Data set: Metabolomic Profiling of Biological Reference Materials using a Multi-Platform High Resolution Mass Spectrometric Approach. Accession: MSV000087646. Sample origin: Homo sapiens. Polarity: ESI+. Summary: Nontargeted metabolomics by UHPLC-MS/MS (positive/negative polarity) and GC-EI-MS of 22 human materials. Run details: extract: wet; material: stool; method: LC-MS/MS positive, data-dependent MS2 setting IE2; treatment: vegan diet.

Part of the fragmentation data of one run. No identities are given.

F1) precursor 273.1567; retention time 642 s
{"peak_list": [[130.0647, 5], [144.0804, 4], [148.0750, 6], [168.0803, 18], [188.0703, 10], [196.1119, 20], [200.1429, 14], [210.1275, 9], [214.0852, 7], [231.0635, 2], [238.1217, 3], [255.1731, 3], [256.1326, 100]]}

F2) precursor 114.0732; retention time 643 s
{"peak_list": [[55.0545, 4], [71.0290, 4], [71.9902, 8], [72.0807, 3], [72.9370, 31], [73.0467, 26], [79.0209, 2], [80.0342, 3], [90.9475, 19], [91.0572, 100], [93.0365, 3], [108.9581, 5], [114.0734, 3]]}

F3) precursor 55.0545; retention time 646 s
{"peak_list": [[51.0234, 1], [53.0025, 16], [53.0389, 37], [55.0545, 100]]}

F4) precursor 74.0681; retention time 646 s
{"peak_list": [[52.1632, 5], [56.0497, 23], [56.0578, 100], [57.0337, 15], [59.5213, 27], [60.0217, 10], [66.7314, 6], [68.5265, 21], [69.2601, 6], [71.0291, 24], [72.0278, 7], [74.0680, 27]]}

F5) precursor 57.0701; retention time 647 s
{"peak_list": [[53.0025, 100]]}

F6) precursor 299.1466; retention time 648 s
{"peak_list": [[107.0490, 23], [133.0646, 12], [145.0648, 6], [161.0594, 6], [179.0698, 3], [187.0751, 17], [205.0857, 7], [235.1115, 3], [239.1063, 6], [263.1061, 60], [281.1167, 100]]}

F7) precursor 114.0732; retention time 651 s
{"peak_list": [[71.0291, 7], [72.0807, 3], [72.9370, 28], [73.0467, 25], [80.0342, 3], [90.9475, 19], [91.0572, 100], [93.0365, 2], [108.9582, 5], [114.0734, 2]]}

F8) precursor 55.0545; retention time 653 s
{"peak_list": [[51.0232, 2], [53.0025, 20], [53.0389, 38], [55.0545, 100]]}

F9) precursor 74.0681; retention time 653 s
{"peak_list": [[55.6618, 5], [56.0496, 20], [56.0578, 100], [57.0337, 16], [59.5214, 33], [60.0217, 7], [60.5203, 6], [62.0101, 5], [63.2728, 5], [68.5263, 22], [69.0269, 9], [69.5253, 8], [71.0292, 28], [71.5292, 6], [72.0277, 5], [74.0681, 25]]}

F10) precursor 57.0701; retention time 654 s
{"peak_list": [[53.0025, 100]]}

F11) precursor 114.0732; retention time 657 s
{"peak_list": [[68.0496, 2], [71.0291, 9], [72.0808, 3], [72.9370, 35], [73.0467, 25], [80.0344, 5], [90.9476, 22], [91.0572, 100], [93.0365, 3], [108.9582, 6]]}

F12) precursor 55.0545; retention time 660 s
{"peak_list": [[51.0233, 1], [53.0025, 17], [53.0388, 33], [53.1236, 1], [55.0545, 100]]}

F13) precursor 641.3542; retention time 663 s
{"peak_list": [[92.0808, 3], [126.0911, 3], [194.0813, 3], [291.1684, 3], [301.1527, 4], [359.1591, 3], [466.2323, 24], [467.2341, 7], [484.2431, 100], [498.2589, 35], [591.3163, 24], [609.3253, 6], [641.3622, 9]]}

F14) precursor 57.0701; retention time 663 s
{"peak_list": [[53.0025, 100]]}

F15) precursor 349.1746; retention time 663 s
{"peak_list": [[126.0910, 3], [159.1171, 2], [199.1477, 3], [206.0809, 11], [217.1583, 4], [224.0910, 12], [229.1327, 4], [249.1630, 3], [255.1367, 2], [267.1395, 2], [267.1736, 6], [268.1042, 3], [271.1430, 3], [277.1575, 3], [285.1111, 4], [289.1534, 10], [295.1687, 15], [296.0995, 28], [299.1383, 2], [313.1796, 3], [317.1489, 5], [331.1906, 100], [349.1731, 8]]}

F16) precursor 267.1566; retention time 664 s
{"peak_list": [[55.0182, 1], [62.0706, 1], [69.0701, 1], [71.0084, 1], [107.0489, 6], [137.0956, 1], [145.0645, 2], [173.0959, 1], [189.0540, 5], [189.0911, 8], [197.0953, 2], [203.1063, 1], [207.0799, 5], [207.1010, 4], [221.0956, 20], [223.0752, 3], [225.0908, 11], [231.1014, 5], [239.1061, 4], [249.0902, 35], [249.1122, 4], [249.1450, 2], [267.1563, 100]]}

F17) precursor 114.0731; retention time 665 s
{"peak_list": [[68.0495, 3], [71.0291, 13], [72.0807, 7], [72.9370, 50], [73.0467, 23], [80.0342, 5], [90.9475, 35], [91.0572, 100], [93.0364, 3], [108.9581, 9]]}

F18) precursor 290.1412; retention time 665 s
{"peak_list": [[75.9278, 2], [84.0806, 3], [109.1006, 3], [132.0109, 10], [152.0425, 4], [184.1151, 8], [185.2317, 3], [226.1266, 8], [230.0973, 6], [230.1200, 100], [230.1420, 5], [244.1118, 17], [244.1361, 72], [272.1291, 4], [290.1381, 77]]}

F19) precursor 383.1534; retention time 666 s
{"peak_list": [[69.0698, 1], [83.0852, 1], [126.0909, 1], [137.0959, 1], [165.0910, 1], [182.0553, 1], [208.0601, 4], [208.0955, 1], [226.0446, 31], [226.0700, 4], [240.1219, 4], [258.1338, 2], [273.1847, 2], [283.1700, 1], [295.2047, 3], [301.1797, 2], [311.1459, 1], [314.1498, 2], [319.1909, 1], [323.1992, 1], [329.1740, 2], [347.1852, 2], [351.1277, 5], [365.1998, 2], [383.1543, 100]]}

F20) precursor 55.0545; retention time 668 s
{"peak_list": [[51.0232, 2], [53.0025, 20], [53.0389, 39], [55.0545, 100]]}

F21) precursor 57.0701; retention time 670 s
{"peak_list": [[53.0025, 100]]}

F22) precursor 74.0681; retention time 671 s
{"peak_list": [[51.1791, 5], [56.0497, 24], [56.0578, 100], [57.0337, 10], [59.5213, 41], [60.5200, 6], [61.4762, 6], [62.3576, 5], [68.5263, 21], [69.5251, 11], [71.0290, 22], [72.0850, 5], [74.0680, 29]]}

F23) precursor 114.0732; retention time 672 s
{"peak_list": [[55.0545, 3], [68.0495, 5], [71.0291, 16], [72.0807, 12], [72.9370, 79], [73.0467, 25], [80.0343, 6], [86.0598, 2], [86.0711, 3], [90.9476, 52], [91.0572, 100], [108.9582, 13]]}

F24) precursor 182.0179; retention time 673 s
{"peak_list": [[136.0755, 45], [145.0520, 2], [164.0702, 100], [182.0177, 29]]}

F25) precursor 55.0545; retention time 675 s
{"peak_list": [[51.0231, 1], [53.0025, 17], [53.0389, 36], [55.0545, 100]]}

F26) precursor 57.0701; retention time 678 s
{"peak_list": [[53.0025, 100]]}

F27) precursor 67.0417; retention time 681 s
{"peak_list": [[53.0026, 41], [53.9351, 16], [59.1351, 17], [65.0386, 100]]}

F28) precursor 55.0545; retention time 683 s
{"peak_list": [[51.0233, 2], [53.0025, 20], [53.0389, 36], [55.0545, 100]]}

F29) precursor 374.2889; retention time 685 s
{"peak_list": [[62.0602, 22], [99.0803, 3], [125.0960, 2], [156.0765, 3], [170.0598, 15], [184.1694, 5], [189.1121, 3], [219.1738, 3], [256.1899, 3], [282.0830, 5], [313.1064, 4], [314.1097, 41], [342.1495, 5], [356.1200, 100], [356.2763, 2], [374.2903, 8]]}

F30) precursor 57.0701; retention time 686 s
{"peak_list": [[53.0024, 100]]}

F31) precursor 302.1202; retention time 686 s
{"peak_list": [[136.0756, 2], [162.0543, 3], [188.0703, 2], [214.0858, 8], [227.0764, 2], [228.1012, 10], [230.0997, 3], [238.0854, 2], [241.0956, 3], [242.0794, 5], [242.0995, 16], [256.0958, 100], [274.1064, 5], [284.0888, 12], [284.1112, 14]]}

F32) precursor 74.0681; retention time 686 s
{"peak_list": [[51.8343, 6], [54.0421, 5], [56.0497, 24], [56.0578, 100], [57.0338, 10], [58.9978, 6], [59.5213, 28], [60.4418, 5], [60.5200, 11], [61.1327, 6], [63.2075, 5], [68.5264, 20], [69.5252, 8], [70.9678, 6], [71.0291, 17], [74.0680, 23]]}

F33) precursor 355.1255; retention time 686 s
{"peak_list": [[271.0956, 20], [277.0851, 5], [279.1096, 26], [281.0804, 18], [283.0950, 5], [285.1110, 2], [295.0965, 3], [297.1196, 4], [309.1127, 13], [313.0684, 3], [313.1060, 100], [313.1435, 3], [323.0993, 99], [337.1065, 4]]}

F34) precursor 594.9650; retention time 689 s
{"peak_list": [[345.1798, 28], [470.2637, 100]]}

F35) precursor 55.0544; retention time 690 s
{"peak_list": [[51.0232, 2], [51.6014, 1], [53.0025, 17], [53.0389, 34], [55.0545, 100]]}

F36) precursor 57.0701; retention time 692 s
{"peak_list": [[53.0025, 100]]}

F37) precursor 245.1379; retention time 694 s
{"peak_list": [[67.0541, 32], [86.0961, 44], [105.0692, 26], [111.0437, 36], [111.9231, 27], [131.0856, 32], [153.1271, 38], [163.1116, 50], [181.1214, 100], [191.1068, 98], [199.1110, 57], [209.1163, 43], [227.1067, 56], [227.1261, 69]]}

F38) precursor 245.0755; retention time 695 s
{"peak_list": [[83.0684, 1], [92.0812, 2], [107.0856, 2], [109.1005, 2], [131.0853, 3], [149.0598, 3], [163.1109, 3], [181.1216, 3], [185.1315, 3], [191.1061, 5], [197.0742, 2], [199.1113, 2], [201.0873, 2], [227.1067, 2], [227.1261, 2], [245.0755, 100]]}

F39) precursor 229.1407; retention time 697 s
{"peak_list": [[159.0912, 1], [186.1023, 24], [201.1132, 4], [229.1404, 100]]}

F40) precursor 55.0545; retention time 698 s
{"peak_list": [[51.0233, 1], [53.0025, 16], [53.0389, 38], [55.0545, 100]]}

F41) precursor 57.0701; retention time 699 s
{"peak_list": [[53.0025, 100]]}

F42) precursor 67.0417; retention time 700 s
{"peak_list": [[52.8712, 16], [53.0024, 42], [53.6616, 18], [65.0387, 100]]}

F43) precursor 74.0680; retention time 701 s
{"peak_list": [[56.0497, 22], [56.0578, 100], [57.0337, 16], [59.5213, 36], [60.5201, 7], [68.5264, 13], [69.5253, 8], [71.0292, 28], [74.0680, 25]]}

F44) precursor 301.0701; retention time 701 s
{"peak_list": [[146.0573, 2], [227.1175, 4], [241.0964, 14], [255.1122, 100], [257.1277, 3], [283.1071, 32], [283.2411, 2], [286.0454, 5], [301.0699, 99]]}

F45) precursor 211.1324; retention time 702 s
{"peak_list": [[67.0541, 8], [69.0700, 13], [81.0333, 93], [81.0699, 13], [83.0490, 17], [83.0854, 32], [91.0541, 12], [93.0250, 7], [93.0698, 9], [95.0489, 35], [95.0854, 10], [97.1006, 7], [101.0613, 7], [105.0700, 10], [109.0651, 10], [111.0804, 17], [119.0853, 22], [121.1010, 8], [129.0689, 10], [131.0854, 11], [133.1009, 14], [147.1166, 24], [149.0958, 15], [151.1113, 11], [157.1009, 21], [165.1271, 14], [175.1118, 24], [193.1219, 100]]}

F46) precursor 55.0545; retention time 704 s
{"peak_list": [[51.0233, 2], [53.0025, 17], [53.0389, 37], [55.0545, 100]]}

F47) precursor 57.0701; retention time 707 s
{"peak_list": [[53.0025, 100]]}

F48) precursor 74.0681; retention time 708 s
{"peak_list": [[56.0497, 25], [56.0578, 100], [57.0337, 13], [57.0449, 5], [58.9980, 11], [59.5213, 34], [60.0214, 7], [60.5201, 11], [68.5227, 6], [68.5264, 25], [69.0267, 7], [71.0291, 25], [74.0682, 25]]}

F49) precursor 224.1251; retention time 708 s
{"peak_list": [[73.1024, 3], [100.9832, 3], [124.0755, 9], [132.1225, 4], [156.9825, 4], [156.9974, 5], [164.0703, 100], [178.0860, 14], [200.9720, 5], [206.0810, 11], [224.1250, 99]]}

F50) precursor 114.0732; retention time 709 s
{"peak_list": [[55.0545, 3], [68.0496, 4], [69.0700, 3], [71.0290, 19], [72.0807, 11], [72.9370, 74], [73.0467, 23], [80.0342, 10], [86.0599, 3], [86.0710, 3], [90.9475, 48], [91.0010, 4], [91.0572, 100], [108.9582, 13]]}

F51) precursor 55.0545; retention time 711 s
{"peak_list": [[51.0232, 1], [53.0025, 19], [53.0389, 37], [55.0545, 100]]}
